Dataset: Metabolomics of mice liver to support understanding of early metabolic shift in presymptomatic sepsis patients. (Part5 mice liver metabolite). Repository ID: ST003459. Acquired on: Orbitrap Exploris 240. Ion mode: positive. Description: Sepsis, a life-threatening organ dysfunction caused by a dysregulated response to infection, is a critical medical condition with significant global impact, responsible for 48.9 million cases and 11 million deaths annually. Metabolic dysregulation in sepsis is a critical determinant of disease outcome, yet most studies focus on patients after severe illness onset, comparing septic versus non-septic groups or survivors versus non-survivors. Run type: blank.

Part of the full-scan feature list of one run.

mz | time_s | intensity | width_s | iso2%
709.336 | 556 | 8.3e5 | 9 | -
886.416 | 556 | 8.2e5 | 3 | -
834.097 | 556 | 7.1e5 | 5 | -
787.759 | 556 | 6.1e5 | 4 | -
788.261 | 556 | 5.3e5 | 10 | -
887.790 | 556 | 4.6e5 | 5 | -
251.201 | 557 | 4.1e6 | 3 | -
268.227 | 557 | 9.1e5 | 5 | -
191.179 | 557 | 9.0e5 | 3 | -
834.275 | 557 | 9.0e5 | 9 | -
834.510 | 557 | 5.3e5 | 7 | -
835.568 | 557 | 4.7e5 | 11 | -
834.450 | 557 | 4.6e5 | 16 | -
87.080 | 558 | 2.9e7 | 6 | -
886.478 | 558 | 4.8e5 | 10 | -
373.306 | 559 | 6.4e5 | 4 | -
424.363 | 560 | 4.3e6 | 4 | 4
504.320 | 560 | 3.2e6 | 4 | 5
429.319 | 560 | 5.8e5 | 4 | -
531.258 | 560 | 5.0e5 | 4 | -
387.274 | 562 | 5.7e5 | 9 | -
247.227 | 563 | 4.9e5 | 5 | -
101.096 | 564 | 5.3e6 | 3 | -
87.080 | 564 | 2.8e7 | 14 | -
468.390 | 564 | 4.2e6 | 4 | 4
381.298 | 565 | 4.6e6 | 11 | 4
427.267 | 565 | 3.1e6 | 5 | -
422.311 | 565 | 1.9e6 | 5 | -
548.347 | 565 | 1.6e6 | 4 | -
405.285 | 565 | 8.2e5 | 5 | -
397.272 | 565 | 4.7e5 | 11 | -
359.316 | 566 | 2.7e6 | 11 | -
376.342 | 566 | 9.1e5 | 10 | -
341.305 | 566 | 8.1e5 | 12 | -
101.096 | 567 | 5.4e6 | 3 | -
371.327 | 567 | 1.1e6 | 4 | -
697.432 | 567 | 4.4e5 | 7 | -
675.419 | 568 | 6.8e5 | 6 | -
512.416 | 568 | 2.8e6 | 4 | 6
592.373 | 568 | 1.3e6 | 4 | -
653.406 | 568 | 9.6e5 | 7 | -
631.393 | 569 | 1.3e6 | 5 | -
609.380 | 570 | 1.6e6 | 6 | -
587.367 | 571 | 1.9e6 | 5 | -
565.354 | 571 | 2.2e6 | 7 | -
556.442 | 571 | 1.7e6 | 4 | -
636.399 | 571 | 1.2e6 | 4 | -
258.243 | 571 | 9.4e5 | 6 | -
87.080 | 572 | 2.6e7 | 3 | -
403.233 | 572 | 2.3e6 | 4 | -
329.160 | 572 | 8.6e5 | 4 | -
247.227 | 573 | 2.6e6 | 4 | -
543.340 | 573 | 2.5e6 | 7 | -
425.215 | 573 | 1.0e6 | 4 | -
107.070 | 573 | 9.3e5 | 5 | -
521.327 | 573 | 2.4e6 | 9 | -
291.253 | 574 | 8.9e5 | 4 | -
680.426 | 574 | 8.7e5 | 4 | -
600.468 | 574 | 6.5e5 | 4 | -
499.314 | 575 | 2.1e6 | 9 | -
284.331 | 575 | 5.7e5 | 6 | -
477.301 | 575 | 1.6e6 | 9 | -
330.337 | 576 | 5.8e5 | 4 | -
936.568 | 576 | 4.9e5 | 9 | 30
724.451 | 576 | 4.6e5 | 4 | -
325.199 | 577 | 2.2e6 | 5 | -
285.206 | 577 | 1.6e6 | 4 | -
455.288 | 577 | 1.1e6 | 9 | -
892.542 | 577 | 8.2e5 | 9 | 19
848.516 | 578 | 1.1e6 | 9 | 16
804.490 | 579 | 1.4e6 | 9 | 13
73.065 | 579 | 6.8e6 | 28 | -
427.267 | 579 | 2.7e6 | 5 | -
422.311 | 579 | 1.2e6 | 5 | -
375.290 | 579 | 4.6e5 | 4 | -
760.464 | 580 | 1.4e6 | 9 | 12
405.285 | 580 | 8.9e5 | 5 | -
287.222 | 581 | 2.0e7 | 7 | 2
245.175 | 581 | 6.2e6 | 4 | -
101.096 | 581 | 5.5e6 | 3 | -
309.204 | 581 | 2.1e6 | 7 | -
203.128 | 581 | 1.6e6 | 4 | -
217.143 | 581 | 1.6e6 | 4 | -
716.437 | 581 | 1.3e6 | 9 | 11
185.117 | 581 | 1.0e6 | 4 | -
231.159 | 581 | 8.9e5 | 4 | -
87.080 | 581 | 2.8e7 | 7 | -
111.117 | 581 | 1.3e6 | 2 | -
672.411 | 582 | 1.1e6 | 9 | 9
628.385 | 583 | 8.0e5 | 9 | -
199.169 | 584 | 2.1e7 | 4 | 1
111.117 | 584 | 1.0e7 | 4 | -
304.248 | 584 | 7.4e6 | 4 | 2
318.264 | 584 | 7.2e5 | 7 | -
584.358 | 584 | 5.6e5 | 9 | -
372.347 | 584 | 4.5e5 | 4 | -
87.080 | 587 | 2.6e7 | 3 | -
101.096 | 590 | 5.3e6 | 6 | -
343.332 | 594 | 7.3e5 | 4 | -
72.081 | 598 | 5.1e6 | 11 | -
463.131 | 599 | 1.5e6 | 4 | 24
402.358 | 602 | 1.9e6 | 5 | -
73.065 | 602 | 6.3e6 | 11 | -
272.258 | 603 | 1.2e6 | 5 | -
72.081 | 608 | 4.5e6 | 6 | -
228.232 | 609 | 9.6e5 | 5 | -
73.065 | 610 | 6.2e6 | 4 | -
87.080 | 611 | 2.7e7 | 7 | -
299.258 | 612 | 7.1e5 | 11 | -
72.081 | 612 | 4.6e6 | 5 | -
73.065 | 614 | 6.1e6 | 3 | -
261.242 | 615 | 5.6e5 | 4 | -
87.080 | 616 | 2.4e7 | 3 | -
251.047 | 616 | 6.1e6 | 5 | -
72.081 | 616 | 4.7e6 | 9 | -
363.172 | 616 | 7.7e5 | 5 | -
194.115 | 618 | 4.5e5 | 6 | -
87.080 | 621 | 2.6e7 | 5 | -
73.065 | 626 | 6.5e6 | 10 | -
371.101 | 628 | 5.6e5 | 5 | -
485.811 | 632 | 7.4e5 | 3 | -
73.065 | 633 | 6.6e6 | 5 | -
488.325 | 635 | 6.5e5 | 5 | -
408.368 | 635 | 5.0e5 | 5 | -
556.442 | 636 | 6.1e5 | 5 | -
512.416 | 637 | 6.5e5 | 5 | -
468.390 | 638 | 4.9e5 | 11 | -
72.081 | 639 | 4.8e6 | 12 | -
325.235 | 639 | 1.1e6 | 4 | -
172.133 | 639 | 9.0e5 | 7 | -
194.115 | 639 | 7.3e5 | 5 | -
303.253 | 639 | 4.8e5 | 5 | -
285.242 | 639 | 4.8e5 | 5 | -
452.395 | 642 | 6.6e5 | 5 | -
532.352 | 642 | 6.3e5 | 5 | -
101.096 | 644 | 5.4e6 | 36 | -
644.495 | 645 | 4.6e5 | 5 | -
87.082 | 646 | 5.4e5 | 3 | -
600.468 | 647 | 5.6e5 | 5 | -
661.411 | 647 | 5.4e5 | 5 | -
639.398 | 648 | 6.1e5 | 5 | -
496.421 | 649 | 6.5e5 | 5 | -
617.385 | 650 | 6.8e5 | 7 | -
595.372 | 652 | 9.0e5 | 5 | -
573.359 | 654 | 9.4e5 | 6 | -
87.080 | 656 | 2.7e7 | 22 | -
551.346 | 656 | 9.1e5 | 7 | -
399.359 | 658 | 4.8e5 | 5 | -
73.065 | 658 | 6.5e6 | 14 | -
529.332 | 658 | 8.1e5 | 5 | -
507.319 | 660 | 5.7e5 | 6 | -
101.096 | 662 | 5.1e6 | 5 | -
253.214 | 662 | 7.1e5 | 5 | -
132.958 | 663 | 2.0e6 | 433 | -
644.494 | 663 | 6.3e5 | 5 | -
485.810 | 664 | 7.2e5 | 6 | -
600.468 | 666 | 8.1e5 | 5 | -
391.284 | 666 | 3.1e6 | 11 | 4
413.266 | 667 | 9.9e5 | 11 | -
556.442 | 667 | 9.9e5 | 5 | 7
512.416 | 668 | 1.2e6 | 5 | -
87.080 | 670 | 2.7e7 | 21 | -
101.096 | 670 | 5.3e6 | 9 | -
468.390 | 670 | 1.3e6 | 5 | -
275.258 | 671 | 2.2e6 | 5 | -
654.332 | 672 | 1.7e6 | 5 | 10
424.363 | 672 | 1.3e6 | 5 | 6
380.337 | 672 | 9.5e5 | 5 | -
363.311 | 672 | 6.0e5 | 5 | -
319.284 | 673 | 8.2e5 | 5 | -
336.311 | 673 | 5.8e5 | 5 | -
101.096 | 674 | 5.2e6 | 6 | -
101.096 | 683 | 5.2e6 | 7 | -
73.065 | 685 | 6.4e6 | 37 | -
682.290 | 685 | 2.3e6 | 111 | -
702.536 | 685 | 4.5e5 | 8 | -
658.510 | 688 | 6.5e5 | 9 | -
677.335 | 689 | 1.6e6 | 111 | -
683.294 | 689 | 7.0e5 | 106 | -
614.484 | 690 | 7.9e5 | 8 | -
553.408 | 691 | 5.0e5 | 25 | -
698.264 | 692 | 1.1e6 | 121 | -
526.431 | 693 | 1.1e6 | 9 | -
570.458 | 693 | 9.8e5 | 9 | 7
101.096 | 695 | 5.3e6 | 9 | -
660.308 | 696 | 9.6e5 | 106 | -
438.379 | 697 | 6.4e5 | 9 | -
72.081 | 698 | 4.8e6 | 147 | -
482.405 | 698 | 8.2e5 | 9 | -
87.080 | 700 | 2.7e7 | 18 | -
315.253 | 700 | 4.7e5 | 6 | -
101.096 | 702 | 5.2e6 | 9 | -
554.176 | 705 | 9.2e5 | 5 | 32
371.101 | 705 | 4.8e5 | 5 | 20
371.316 | 706 | 1.2e6 | 13 | -
658.510 | 706 | 5.3e5 | 8 | -
614.484 | 708 | 6.6e5 | 8 | -
101.096 | 710 | 5.2e6 | 15 | -
430.389 | 710 | 6.8e5 | 5 | -
526.431 | 714 | 8.5e5 | 8 | -
